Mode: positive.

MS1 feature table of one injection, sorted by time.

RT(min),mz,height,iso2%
12.79,110.020,4.3e1,-
12.79,588.381,2.4e1,-
12.79,139.028,1.7e1,-
12.81,335.265,7.0e1,-
12.81,115.969,3.7e1,-
12.81,512.437,3.5e1,-
12.81,188.991,5.1e0,-
12.82,113.967,4.5e1,-
12.82,128.958,2.0e1,-
12.82,109.523,5.1e0,-
12.83,126.996,6.7e0,-
12.83,523.341,5.1e0,-
12.84,139.995,8.2e1,-
12.84,113.017,2.7e1,-
12.84,112.966,8.1e0,-
12.84,143.965,6.3e1,-
12.85,182.970,5.1e1,-
12.85,130.968,1.2e1,-
12.85,101.508,1.1e1,-
12.86,561.398,1.4e1,-
12.86,124.962,1.4e1,-
12.86,334.294,9.1e0,-
12.86,149.956,6.1e0,-
12.87,385.303,1.1e2,-
12.88,424.369,3.6e1,-
12.88,115.966,2.8e1,-
12.88,465.198,1.3e1,-
12.89,141.961,5.2e1,-
12.90,114.072,1.8e1,-
12.90,101.507,1.3e1,-
12.90,455.233,1.6e1,-
12.91,125.968,1.5e1,-
12.91,101.010,9.7e0,-
12.92,243.875,1.5e1,-
12.92,149.993,1.3e1,-
12.93,335.274,4.0e1,-
12.93,112.974,7.1e0,-
12.94,143.965,5.2e1,-
12.94,223.998,4.4e1,-
12.94,293.878,6.1e0,-
12.95,102.036,7.4e0,-
12.97,186.981,5.1e1,-
12.97,142.995,2.4e1,-
12.98,340.357,1.9e1,-
12.98,100.962,9.1e0,-
12.99,284.925,1.0e1,-
13.00,261.232,1.0e1,-
13.00,451.372,9.1e0,-
13.01,139.993,9.6e1,-
13.01,335.269,5.2e1,-
13.01,108.957,6.5e0,-
13.01,815.499,5.1e0,-
13.02,158.970,4.7e1,-
13.02,115.966,4.3e1,-
13.02,873.542,3.6e1,-
13.02,145.957,3.0e1,-
13.03,142.988,2.5e1,-
13.04,184.992,6.3e1,-
13.04,223.995,3.9e1,-
13.04,130.967,1.2e1,-
13.05,449.385,5.1e0,-
13.06,140.999,3.4e1,-
13.06,167.994,1.0e1,-
13.06,895.530,7.1e1,-
13.06,896.519,4.3e1,-
13.06,489.258,1.7e1,-
13.06,694.516,7.1e0,-
13.07,341.275,6.1e1,-
13.07,637.236,9.1e0,-
13.08,156.993,1.7e1,-
13.08,507.320,1.0e1,-
13.09,140.960,2.0e1,-
13.09,178.985,9.3e0,-
13.10,338.286,5.9e1,-
13.10,112.520,3.1e1,-
13.10,284.920,1.1e1,-
13.11,531.406,9.5e1,-
13.11,113.020,3.5e1,-
13.11,659.361,2.1e1,-
13.11,874.558,2.1e1,-
13.12,531.277,6.6e1,-
13.12,171.143,8.1e0,-
13.12,111.523,6.5e1,-
13.12,711.489,4.7e1,-
13.12,124.964,1.4e1,-
13.13,465.215,3.0e1,-
13.13,114.018,1.1e1,-
13.13,112.967,1.0e1,-
13.13,113.515,8.1e0,-
13.15,491.296,4.6e1,-
13.15,108.027,9.8e0,-
13.15,109.520,5.1e0,-
13.16,140.993,5.1e1,-
13.16,101.073,2.5e1,-
13.16,100.006,1.5e1,-
13.17,113.968,3.8e1,-
13.17,639.368,1.3e1,-
13.17,101.011,1.1e1,-
13.17,144.985,1.4e1,-
13.17,102.025,3.2e0,-
13.18,100.510,7.1e1,-
13.18,186.986,4.7e1,-
13.18,223.997,4.2e1,-
13.19,114.078,1.1e1,-
13.19,336.294,6.1e0,-
13.20,526.441,3.5e1,-
13.20,256.917,1.6e1,-
13.21,112.522,2.7e1,-
13.21,130.970,1.1e1,-
13.22,165.992,3.3e1,-
13.22,102.090,6.1e0,-
13.23,141.992,3.1e1,-
13.23,473.161,1.6e1,-
13.24,182.973,6.5e1,-
13.24,143.964,5.6e1,-
13.24,487.365,4.4e1,-
13.24,113.016,3.6e1,-
13.24,101.012,1.0e1,-
13.26,263.244,4.6e1,-
13.26,108.024,6.1e0,-
13.27,184.995,6.9e1,-
13.27,155.008,1.9e1,-
13.27,100.014,1.7e1,-
13.27,117.965,1.6e1,-
13.28,112.519,3.3e1,-
13.28,101.510,1.2e1,-
13.28,421.338,1.0e1,-
13.29,482.414,2.8e1,-
13.30,458.258,3.2e1,-
13.33,591.098,1.5e1,-
13.33,297.247,1.0e1,-
13.34,184.995,6.6e1,-
13.34,223.995,4.3e1,-
13.34,441.325,6.7e0,-
13.34,146.996,4.1e0,-
13.35,435.254,7.3e1,-
13.35,487.373,6.8e1,-
13.35,443.388,9.1e0,-
13.35,490.134,7.4e0,-
13.36,115.965,2.7e1,-
13.38,143.965,5.4e1,-
13.39,196.000,1.2e1,-
13.39,101.510,1.1e1,-
13.39,563.168,1.0e1,-
13.39,124.972,9.1e0,-
13.39,102.027,7.1e0,-
13.39,142.991,2.7e1,-
13.40,112.521,3.4e1,-
13.40,436.260,2.5e1,-
13.40,140.955,1.8e1,-
13.41,436.266,2.6e1,-
13.41,128.958,1.9e1,-
13.41,100.964,9.1e0,-
13.42,263.245,7.2e1,-
13.42,101.071,2.4e1,-
13.42,114.016,1.4e1,-
13.42,156.978,1.2e1,-
13.44,139.992,8.4e1,-
13.44,418.251,4.4e1,-
13.44,113.019,4.1e1,-
13.45,531.282,1.0e2,-
13.45,509.305,6.3e1,-
13.45,140.996,4.7e1,-
13.45,144.989,1.7e1,-
13.45,125.988,1.1e1,-
13.45,550.509,8.1e0,-
13.45,576.394,4.1e0,-
13.46,531.272,7.3e1,-
13.46,509.292,6.2e1,-
13.46,269.181,2.1e1,-
13.47,427.413,7.1e0,-
13.49,154.972,3.2e1,-
13.49,578.576,1.3e1,-
13.49,109.969,7.5e0,-
13.49,573.073,5.1e0,-
13.50,137.964,1.4e1,-
13.50,590.613,6.1e0,-
13.50,383.056,6.1e0,-
13.50,634.654,1.0e1,-
13.50,560.551,8.1e0,-
13.51,139.994,8.5e1,-
13.51,564.568,1.6e1,-
13.51,149.027,7.1e0,-
13.52,435.263,1.1e2,-
13.52,591.589,7.1e0,-
13.52,617.398,5.1e0,-
13.53,115.967,3.9e1,-
13.54,479.225,1.5e1,-
13.54,126.977,1.4e1,-
13.55,566.545,9.1e0,-
13.55,297.225,6.1e0,-
13.55,112.518,3.7e1,-
13.55,488.177,2.0e1,-
13.56,925.434,2.0e1,-
13.56,151.990,5.8e0,-
13.58,182.971,6.9e1,-
13.58,141.001,4.5e1,-
13.58,893.519,3.0e1,-
13.58,522.507,7.4e0,-
13.59,493.185,4.0e1,-
13.59,459.244,1.4e1,-
13.59,128.948,1.4e1,-
13.59,313.924,7.1e0,-
13.60,145.954,2.2e1,-
13.60,261.224,7.1e0,-
13.61,100.510,7.0e1,-
13.61,243.891,2.6e1,-
13.62,473.203,2.4e1,-
13.62,582.626,5.1e0,-
13.63,562.531,1.1e1,-
13.63,468.445,9.1e0,-
13.64,142.979,1.1e1,-
13.64,888.548,1.1e1,-
13.65,165.985,2.9e1,-
13.65,540.202,2.5e1,-
13.65,591.124,1.6e1,-
13.66,113.970,2.1e1,-
13.66,156.990,1.1e1,-
13.66,108.020,9.1e0,-
13.66,139.993,1.0e2,-
13.66,608.643,1.0e1,-
13.67,165.993,3.4e1,-
13.68,634.630,1.1e1,-
13.69,184.994,7.2e1,-
13.69,101.073,2.8e1,-
13.69,493.185,2.7e1,-
13.69,300.989,2.2e1,-
13.69,241.888,2.0e1,-
13.70,473.339,2.6e1,-
13.70,100.010,2.2e1,-
13.70,540.545,1.6e1,-
13.70,480.453,1.4e1,-
13.70,101.010,1.1e1,-
13.71,506.269,7.1e1,-
13.72,270.106,5.3e1,-
13.72,304.963,2.3e1,-
13.72,243.894,2.2e1,-
13.72,178.988,1.3e1,-
13.72,429.352,1.0e1,-
13.72,536.193,3.1e1,-
13.72,639.141,2.6e1,-
13.72,113.968,2.4e1,-
13.72,418.253,2.2e1,-
13.72,532.276,1.3e1,-
13.73,580.226,3.0e1,-
13.73,543.201,1.8e1,-
13.73,128.955,1.2e1,-
13.74,336.337,1.0e2,-
13.74,435.262,4.8e1,-
13.74,112.518,3.7e1,-
13.74,115.970,3.1e1,-
13.74,967.555,2.2e1,-
13.74,183.979,1.1e1,-
13.75,466.274,7.8e1,-
13.76,186.981,4.0e1,-
13.76,542.208,3.2e1,-
13.76,1021.476,2.9e1,-
13.77,1019.466,2.0e1,-
13.77,452.425,1.4e1,-
13.77,545.201,1.2e1,-
13.77,578.201,1.0e2,-
13.77,429.315,4.2e1,-
13.78,143.967,6.6e1,-
13.78,448.255,5.4e1,-
13.79,474.332,8.3e0,-
13.81,186.979,3.9e1,-
13.81,580.226,3.0e1,-
13.81,1009.543,1.7e1,-
13.82,641.146,1.2e1,-
13.82,522.514,1.0e1,-
13.83,141.001,4.6e1,-
13.83,492.461,9.8e0,-
13.83,565.566,8.1e0,-
13.83,525.387,2.4e1,-
13.83,195.994,1.2e1,-
13.84,483.277,1.1e2,-
13.85,536.194,4.6e1,-
13.85,542.192,2.7e1,-
13.85,1022.451,2.1e1,-
13.85,137.967,2.1e1,-
13.85,742.494,1.5e1,-
13.85,991.566,1.4e1,-
13.85,167.982,6.1e0,-
13.86,182.973,7.5e1,-
13.86,524.381,7.4e1,-
13.87,290.623,5.5e1,-
13.87,300.980,2.7e1,-
13.87,158.969,2.1e1,-
13.87,548.525,1.7e1,-
13.88,466.271,1.0e2,-
13.88,100.016,1.9e1,-
13.88,989.500,1.1e1,-
13.88,335.254,1.2e1,-
13.89,302.983,9.3e1,-
13.90,536.203,5.0e1,-
13.91,531.253,2.1e1,-
13.91,144.981,1.7e1,-
13.91,476.421,1.6e1,-
13.92,578.208,9.4e1,-
13.92,467.274,2.3e1,-
13.92,355.290,2.1e1,-
13.93,184.994,7.4e1,-
13.93,263.248,3.7e1,-
13.94,100.510,8.2e1,-
13.94,457.239,6.7e1,-
13.94,484.266,3.1e1,-
13.94,114.070,7.1e0,-
13.94,304.980,4.2e1,-
13.94,473.257,2.9e1,-
13.94,509.283,2.4e1,-
13.95,158.970,2.1e1,-
13.95,165.989,2.0e1,-
13.96,966.569,6.9e1,-
13.96,466.439,2.0e1,-
13.96,599.410,1.9e1,-
13.97,290.617,7.2e1,-
13.98,112.519,3.6e1,-
13.98,468.455,2.1e1,-
13.98,1009.523,2.1e1,-
13.99,448.268,7.2e1,-
13.99,480.453,2.2e1,-
13.99,417.248,8.9e1,-
13.99,538.193,3.4e1,-
13.99,110.020,2.8e1,-
13.99,490.460,2.0e1,-
14.00,965.554,1.2e2,-
14.00,537.203,7.3e1,-
14.00,263.244,4.2e1,-
14.01,182.973,7.4e1,-
14.02,111.523,7.6e1,-
14.02,685.150,2.4e1,-
14.02,492.460,1.9e1,-
14.03,466.277,9.8e1,-
14.03,417.255,8.4e1,-
14.03,140.956,1.2e1,-
14.03,101.007,9.7e0,-
14.05,154.981,2.7e1,-
14.05,504.466,2.0e1,-
14.05,562.542,1.6e1,-
14.05,224.995,1.4e1,-
14.05,114.077,1.4e1,-
14.06,541.195,1.1e2,-
14.06,917.546,4.7e1,-
14.06,145.960,2.6e1,-
14.06,508.488,1.4e1,-
14.07,304.980,5.1e1,-
14.07,580.220,3.8e1,-
14.07,101.073,3.3e1,-
14.07,586.541,1.4e1,-
14.08,578.202,9.4e1,-
14.08,457.241,6.6e1,-
14.08,478.455,2.2e1,-
14.08,480.439,1.8e1,-
14.09,448.257,7.8e1,-
14.09,435.254,3.1e1,-
14.10,182.968,6.8e1,-
14.10,539.661,1.4e1,-
14.10,101.509,1.0e1,-
14.10,507.270,3.8e1,-
14.10,100.013,1.5e1,-
14.11,144.988,1.6e1,-
14.12,280.244,1.1e2,-
14.12,291.616,2.7e1,-
14.12,418.262,2.0e1,-
14.12,663.454,1.3e1,-
14.13,337.280,1.1e2,-
14.13,575.423,1.9e1,-
14.13,505.491,1.3e1,-
14.14,466.271,9.7e1,-
14.14,540.202,7.6e1,-
14.14,537.202,5.5e1,-
14.14,452.421,4.2e1,-
14.14,1043.425,1.8e1,-
14.15,543.213,2.9e1,-
14.15,521.240,2.2e1,-
14.16,917.523,3.6e1,-
14.16,137.964,2.7e1,-
14.16,511.725,1.8e1,-
14.16,270.104,9.8e1,-
14.16,338.273,2.2e1,-
14.17,290.616,6.1e1,-
14.17,112.518,3.4e1,-
14.18,966.560,7.2e1,-
14.18,449.321,2.5e1,-
14.18,109.104,1.3e1,-
14.19,443.348,3.4e1,-
14.19,115.963,2.2e1,-
14.19,144.983,1.6e1,-
14.20,335.270,2.3e1,-
14.20,467.259,2.3e1,-
14.21,590.576,2.6e1,-
14.21,145.955,2.0e1,-
14.21,711.487,8.6e1,-
14.21,223.996,5.2e1,-
14.22,454.435,3.2e1,-
14.22,639.153,2.7e1,-
14.22,632.626,2.1e1,-
14.22,114.080,1.5e1,-
14.22,544.484,1.2e1,-
14.23,184.994,6.0e1,-
